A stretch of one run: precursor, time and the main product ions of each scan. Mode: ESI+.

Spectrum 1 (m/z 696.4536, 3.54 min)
strong (>30%): 177.117 133.089 89.062
medium (5-30%): 696.453 680.428 679.425 511.232 221.144 178.119 175.101 134.094 131.073 87.046
weak (<5%): 513.252 512.237 509.218 397.255 381.198 379.178 353.225 341.136 323.127 309.198 265.170 219.124 117.094 107.073 90.066

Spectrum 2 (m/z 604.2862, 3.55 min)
strong (>30%): 415.174 263.087
medium (5-30%): 433.186 416.177 281.098 264.090 245.076 227.065
weak (<5%): 417.180 246.080

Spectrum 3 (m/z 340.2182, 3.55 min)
strong (>30%): 163.080 105.036
medium (5-30%): 338.116 267.166 245.075 181.054 89.062
weak (<5%): 338.207 304.164 263.083 246.078 227.070 163.115 162.071 149.101 149.062 147.084 140.050 137.099 135.085 125.100 123.085 123.047 111.081 109.067 95.054

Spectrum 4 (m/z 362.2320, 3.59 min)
strong (>30%): 163.079 133.089 105.036 89.062 73.031
medium (5-30%): 245.077 181.054 177.117 164.083 163.118 124.084 115.077 109.067 107.072 106.039 102.071 90.067 87.047 80.057 58.044
weak (<5%): 257.114 215.029 189.117 167.077 155.108 139.115 111.075 95.051

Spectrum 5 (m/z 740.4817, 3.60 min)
strong (>30%): 177.117 133.089 89.062
medium (5-30%): 740.482 724.460 723.454 221.144 175.103 134.092 131.074 87.047
weak (<5%): 725.459 429.163 353.227 309.198 265.170 219.130 178.120 117.094 90.066

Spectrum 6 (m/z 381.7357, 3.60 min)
strong (>30%): 359.191 277.099 251.087 240.118 233.075 218.107 207.058 133.089 89.062
medium (5-30%): 379.216 379.181 365.156 359.695 337.177 321.130 303.119 227.108 225.070 205.095 196.090 189.050 177.114 174.077 163.032 161.069 144.083 105.036 87.047

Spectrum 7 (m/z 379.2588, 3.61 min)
strong (>30%): 359.193 277.103 251.087 233.072 218.105 207.058 163.032 133.088 89.062
medium (5-30%): 377.204 363.201 303.121 284.144 262.128 245.078 240.115 225.069 215.028 196.094 189.049 177.116 174.076 161.069 149.064 137.060 124.083 102.071 73.029

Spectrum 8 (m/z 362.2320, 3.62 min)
strong (>30%): 163.079 105.036
medium (5-30%): 345.192 263.086 215.027 164.083 133.089 106.039 95.087 89.062 73.031
weak (<5%): 347.190 346.192 301.106 273.113 257.109 233.096 203.061 167.076 165.095 163.032 149.101 147.120 139.049 123.046 97.066 95.052 80.056

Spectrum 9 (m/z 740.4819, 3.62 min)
strong (>30%): 177.117 133.090 89.062
medium (5-30%): 740.479 724.454 723.456 493.183 431.175 429.165 425.207 423.207 409.231 381.202 367.221 353.218 335.190 309.200 221.143 181.056 134.092 131.072 103.041 87.049
weak (<5%): 499.209 443.143

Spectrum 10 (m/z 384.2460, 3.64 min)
strong (>30%): 133.089 89.063
medium (5-30%): 177.117 124.085 102.070 87.046 80.057 73.031 58.046
weak (<5%): 382.242 382.205 285.071 263.089 257.115 245.074 221.147 165.096 163.080 161.099 151.041 149.064 134.092 131.073 121.069 111.076 109.067 99.045 90.065

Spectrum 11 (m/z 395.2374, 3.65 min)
strong (>30%): 177.117 133.089 89.062
medium (5-30%): 393.199 221.146 144.081 134.093 124.083 102.071 87.047 80.056 73.031
weak (<5%): 331.179 263.084 261.135 245.075 223.104 217.110 205.130 181.057 155.101 149.062 146.101 125.100 120.083 107.073 105.037 88.052

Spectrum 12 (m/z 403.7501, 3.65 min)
strong (>30%): 381.207 277.103 251.087 233.077 177.117 133.089 89.063
medium (5-30%): 381.709 365.158 321.131 284.146 262.133 240.117 221.142 218.103 207.059 196.092 189.048 174.078 163.032 161.068 144.081 134.094 124.084 102.071 90.066 80.058 73.031

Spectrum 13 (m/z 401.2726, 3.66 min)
strong (>30%): 381.204 277.104 251.087 233.074 207.060 177.117 133.090 89.063
medium (5-30%): 365.158 359.194 321.130 303.119 262.131 240.119 225.072 218.104 196.093 183.080 181.046 174.077 163.031 161.068 144.081 124.084 105.038 102.070 87.046 80.057

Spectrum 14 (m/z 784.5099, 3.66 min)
strong (>30%): 784.510 177.116 133.089 89.063
medium (5-30%): 768.487 767.487 309.195 265.171 221.145 175.102 134.092 131.073 87.047
weak (<5%): 769.489 409.235 353.224 222.147 219.128 178.120 117.095 90.065

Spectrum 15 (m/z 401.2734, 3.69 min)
strong (>30%): 389.100 371.091 285.072 215.029 197.017 163.080 149.063 105.037
medium (5-30%): 372.095 297.111 296.106 284.041 267.059 235.087 233.035 230.082 216.033 192.095 181.046 179.005 177.119 164.086 160.997 133.091 133.068 124.086 89.061 73.031

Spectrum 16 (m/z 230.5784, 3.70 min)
strong (>30%): 215.029 197.018 149.064 105.037
medium (5-30%): 216.032 179.006 160.996 150.067 106.041 95.052 77.041
weak (<5%): 198.022 181.043 163.032 145.022 119.005

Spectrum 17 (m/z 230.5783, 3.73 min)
strong (>30%): 215.029 197.018 149.064 105.037
medium (5-30%): 216.033 179.006 160.996 150.068 106.040 95.052 77.042
weak (<5%): 198.021 181.042 180.011 163.032 145.020 100.993

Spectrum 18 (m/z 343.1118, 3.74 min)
strong (>30%): 181.055 163.080 105.037
medium (5-30%): 283.034 239.008 215.026 164.084 149.063 140.051
weak (<5%): 285.071 284.036 267.065 238.063 212.993 197.018 195.019 182.058 168.995 163.031 153.057 150.989 150.066 145.104 133.068 125.063 123.046 106.041 95.052

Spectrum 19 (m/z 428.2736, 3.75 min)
strong (>30%): 133.090 89.062 73.031
medium (5-30%): 233.086 177.118 155.104 146.097 124.084 111.079 105.037 102.071 90.066 87.047 80.057 58.046
weak (<5%): 425.731 425.242 285.074 273.078 267.062 251.088 229.052 149.064 142.096 137.065 134.093 123.083 115.076

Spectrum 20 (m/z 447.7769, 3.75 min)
strong (>30%): 177.116 133.090 89.063
medium (5-30%): 425.735 425.232 409.183 277.102 262.133 251.087 240.119 235.088 234.087 233.080 221.145 218.105 207.059 196.091 188.107 178.120 166.095 155.104 144.081 134.093 124.084 102.070 87.047 80.058 73.031

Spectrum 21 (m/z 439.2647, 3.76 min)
strong (>30%): 233.085 133.089 89.062
medium (5-30%): 437.263 283.033 263.087 239.005 177.117 144.081 124.084 105.037 102.071 87.046 80.058 73.031
weak (<5%): 284.036 245.076 234.089 231.104 221.144 212.989 195.016 181.050 168.999 155.103 149.066 131.073 90.065

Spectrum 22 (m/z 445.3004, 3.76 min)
strong (>30%): 233.085
medium (5-30%): 234.088 177.117 133.089 89.062
weak (<5%): 425.235 277.102 240.119 235.092

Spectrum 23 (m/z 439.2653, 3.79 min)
strong (>30%): 233.085
medium (5-30%): 437.263 283.032 181.055 149.063 133.090 105.036 89.062
weak (<5%): 301.102 267.062 263.085 247.095 245.076 239.007 234.090 231.106 212.988 195.016 177.116 102.070

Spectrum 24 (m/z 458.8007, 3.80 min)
strong (>30%): 177.117 133.090 89.062
medium (5-30%): 251.168 233.084 221.143 155.104 146.098 144.081 134.092 131.074 124.084 102.071 87.047 80.057 73.031
weak (<5%): 375.210 301.106 247.096 234.091 178.120 175.100 168.113 149.064 117.093 115.078 111.077 90.066

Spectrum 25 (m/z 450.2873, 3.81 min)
strong (>30%): 133.090 102.071 89.062
medium (5-30%): 447.245 233.081 177.118 155.103 146.100 134.093 124.085 107.074 105.036 87.046 80.057 73.031 58.046
weak (<5%): 301.106 277.105 275.090 257.081 237.120 221.147 178.122 175.100 149.064 131.073 111.077 90.065

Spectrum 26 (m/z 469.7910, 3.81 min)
strong (>30%): 177.117 133.089 89.063
medium (5-30%): 468.276 467.279 467.235 447.750 447.250 321.129 277.103 262.131 261.116 251.086 240.117 233.080 221.145 218.105 196.090 188.107 166.094 144.082 134.093 131.075 124.084 102.070 87.047
weak (<5%): 155.102 80.057

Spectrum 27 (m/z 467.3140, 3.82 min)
strong (>30%): 177.116 133.090 89.062
medium (5-30%): 465.258 465.222 447.248 321.132 283.033 277.102 262.131 251.087 240.121 233.079 221.147 218.104 207.063 196.092 178.121 166.095 155.103 144.082 124.084 105.035 102.069 80.057 73.031
weak (<5%): 261.118 87.047

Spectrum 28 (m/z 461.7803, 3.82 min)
strong (>30%): 177.116 133.089 89.062
medium (5-30%): 289.107 285.076 251.170 251.131 234.086 233.084 221.144 155.105 149.065 146.098 144.082 131.072 124.083 105.035 102.071 87.045 80.057 73.031
weak (<5%): 271.090 181.051 178.122 153.098 134.093 107.073 90.068

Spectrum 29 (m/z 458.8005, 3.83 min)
strong (>30%): 233.084 177.117 133.089 89.062
medium (5-30%): 305.153 285.071 275.088 267.061 263.084 251.165 249.155 247.093 247.061 245.077 221.145 215.027 185.087 181.054 149.063 146.098 144.080 134.091 124.084 105.034 103.043 102.071 87.047 73.032

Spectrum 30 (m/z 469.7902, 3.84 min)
strong (>30%): 133.089 102.071 89.062
medium (5-30%): 468.273 467.272 285.074 263.096 261.117 245.076 233.087 197.017 177.118 155.103 149.063 146.099 134.094 131.090 124.084 105.037 87.047 80.057 73.031
weak (<5%): 251.089 221.145 215.029 117.095 111.077 73.069

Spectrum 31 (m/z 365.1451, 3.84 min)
strong (>30%): 365.145 349.206 251.132 215.029 197.018
medium (5-30%): 363.190 309.176 307.165 293.142 291.164 285.067 267.061 265.150 252.139 233.120 233.037 216.033 209.077 199.073 198.021 179.006 167.074 160.996 149.100 149.064 137.097 105.038 93.073

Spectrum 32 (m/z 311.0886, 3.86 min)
strong (>30%): 156.081 156.015 108.047
medium (5-30%): 311.089 245.109 218.028 173.063 157.083 155.073 154.065 92.052
weak (<5%): 230.085 157.018 141.057 127.054 125.062 110.063 109.050 93.057

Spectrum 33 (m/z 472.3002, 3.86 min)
strong (>30%): 133.090 102.070 89.062
medium (5-30%): 470.293 469.259 265.147 263.132 263.095 261.116 233.085 221.143 178.120 177.116 155.105 149.062 134.095 124.084 111.078 105.036 90.067 87.045 80.058 73.031
weak (<5%): 470.259 231.072 149.100 146.098 107.073

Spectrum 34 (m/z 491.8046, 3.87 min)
strong (>30%): 177.117 144.081 133.090 89.062
medium (5-30%): 469.259 301.102 285.070 277.101 262.131 251.087 240.119 233.082 221.144 218.104 215.027 207.058 188.107 166.095 155.104 134.092 131.074 124.084 102.071 87.047 80.057 73.032
weak (<5%): 174.077 146.097

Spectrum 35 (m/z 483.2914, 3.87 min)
strong (>30%): 177.116 133.090 89.062
medium (5-30%): 481.281 383.145 365.136 285.071 267.061 215.028 197.018 179.006 155.102 149.062 146.097 139.079 134.092 131.073 124.084 102.071 87.046 80.057 73.031
weak (<5%): 481.225 465.267 301.108 268.061 178.123 90.064

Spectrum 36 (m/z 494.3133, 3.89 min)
strong (>30%): 133.089 89.062
medium (5-30%): 491.776 491.273 303.038 285.073 267.060 233.084 177.116 155.104 146.098 134.094 131.074 124.084 102.070 87.046 80.058 73.031
weak (<5%): 492.281 350.191 301.103 221.143 215.024 181.053 142.095 117.096 111.075 90.065

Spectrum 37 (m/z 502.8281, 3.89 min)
strong (>30%): 177.116 133.089 89.062
medium (5-30%): 221.145 155.104 146.097 144.081 134.093 124.084 102.071 87.046 80.057 73.032
weak (<5%): 501.275 313.067 295.055 285.072 267.061 265.170 233.086 215.029 178.119 175.101 166.093 131.073 117.095 107.073 90.066

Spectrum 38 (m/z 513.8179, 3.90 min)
strong (>30%): 177.116 133.089 89.062
medium (5-30%): 491.274 277.104 240.120 233.080 221.144 188.108 166.095 155.103 146.099 144.081 134.093 131.075 124.084 102.071 87.047 80.058
weak (<5%): 265.172 262.133 251.088 218.105 199.131 196.092 178.120 175.100 73.031

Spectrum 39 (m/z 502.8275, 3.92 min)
strong (>30%): 177.117 133.090 89.063
medium (5-30%): 313.069 295.056 285.070 267.060 233.085 221.143 215.029 197.019 155.103 146.098 144.082 124.085 102.070 87.047 80.058 73.030
weak (<5%): 501.279 283.185 277.113 175.101 160.994 134.097 131.074 111.076 90.067

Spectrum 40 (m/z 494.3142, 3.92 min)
strong (>30%): 285.072 267.061 133.089 102.071 89.063
medium (5-30%): 491.777 491.272 319.118 309.046 303.038 301.102 283.159 283.103 277.114 233.085 215.028 197.017 181.043 179.005 177.118 160.997 155.102 151.044 149.062 124.083 87.047 80.057 73.030

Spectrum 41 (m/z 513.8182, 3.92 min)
strong (>30%): 177.117 133.089 89.062
medium (5-30%): 305.146 303.120 233.081 221.144 211.175 193.164 178.120 166.097 155.103 146.099 144.081 135.121 134.093 124.084 111.076 102.071 87.046 80.057
weak (<5%): 277.108 218.108 175.103 168.111 131.074 109.105 90.066

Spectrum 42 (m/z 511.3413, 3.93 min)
strong (>30%): 181.054 177.116 133.089 89.063
medium (5-30%): 509.287 491.787 491.276 305.177 305.144 303.136 283.033 233.083 221.146 215.027 207.052 188.109 182.058 178.123 168.110 166.094 165.096 155.102 146.100 144.083 134.092 124.085 102.070 87.046

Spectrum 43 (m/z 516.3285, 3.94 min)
strong (>30%): 133.090 102.071 89.062
medium (5-30%): 513.792 513.290 305.144 221.144 211.172 177.117 155.104 146.098 134.093 124.084 87.046 80.057 73.031
weak (<5%): 514.288 307.159 306.148 193.164 178.120 144.081 142.096 135.122 131.073 117.095 111.077 90.066

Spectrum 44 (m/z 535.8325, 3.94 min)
strong (>30%): 177.117 133.089 89.062
medium (5-30%): 513.287 221.143 188.108 166.094 155.104 144.081 134.094 124.084 102.071 87.047
weak (<5%): 283.180 277.101 265.172 251.087 240.121 218.106 199.131 178.121 175.100 146.099 131.073 117.095 90.065 80.057

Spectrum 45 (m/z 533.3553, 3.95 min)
strong (>30%): 177.117 133.089 89.063
medium (5-30%): 221.144 188.109 166.095 155.104 146.099 144.080 134.093 131.072 124.084 102.071 87.047 80.058
weak (<5%): 513.790 513.289 321.131 305.153 283.180 277.104 262.132 251.086 239.155 233.078 218.103 178.120 73.031

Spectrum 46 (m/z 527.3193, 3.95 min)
strong (>30%): 177.117 133.089 89.062
medium (5-30%): 221.143 181.054 155.103 146.098 144.081 134.093 131.074 124.084 102.070 90.066 87.046 80.058 73.031
weak (<5%): 525.308 479.257 265.171 233.084 211.141 185.084 178.119 175.100 166.096 113.061 111.077 107.073

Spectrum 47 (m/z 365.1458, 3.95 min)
strong (>30%): 365.147
medium (5-30%): 363.219 363.189 349.208 347.190 317.099 303.117 299.091 293.147 277.101 259.094 251.132 251.089 240.120 233.075 218.108 215.029 207.061 197.016 196.091 191.113 189.047 179.007 174.076 149.063 139.054 105.074 105.035

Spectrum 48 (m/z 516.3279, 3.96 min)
strong (>30%): 305.143 133.089 89.063
medium (5-30%): 514.310 513.287 317.099 307.162 306.148 277.106 259.092 233.086 181.054 177.117 166.093 155.102 151.044 146.099 142.098 134.093 125.065 124.085 111.077 102.069 90.065 87.048 80.057 73.032 58.045

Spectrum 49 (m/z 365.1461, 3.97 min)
strong (>30%): 365.147 363.221 317.097
medium (5-30%): 363.196 349.207 347.193 309.176 299.086 285.073 281.078 277.100 273.113 259.091 255.096 251.131 251.088 249.115 237.086 225.069 215.026 203.064 197.019 167.075 163.035 135.085 133.105 109.068 105.037

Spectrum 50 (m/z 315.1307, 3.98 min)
strong (>30%): 149.064 105.036
medium (5-30%): 150.067 107.052
weak (<5%): 133.068 106.039

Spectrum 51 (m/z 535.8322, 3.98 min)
strong (>30%): 177.117 133.090 124.085 89.062
medium (5-30%): 337.117 325.133 277.102 221.143 155.103 146.098 111.076 102.071 87.047 80.058 73.031
weak (<5%): 533.288 325.168 233.086 178.122 175.102 166.094 159.105 144.081 134.092 131.072 107.073 90.066 58.046

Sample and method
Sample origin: Homo sapiens
Mass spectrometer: maXis
Preparation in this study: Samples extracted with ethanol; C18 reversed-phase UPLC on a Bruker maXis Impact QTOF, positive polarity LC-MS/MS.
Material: oral cavity swab
Clinical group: healthy late preterm infant
Method: C18 RP-UPLC maXis Impact positive mode
Repository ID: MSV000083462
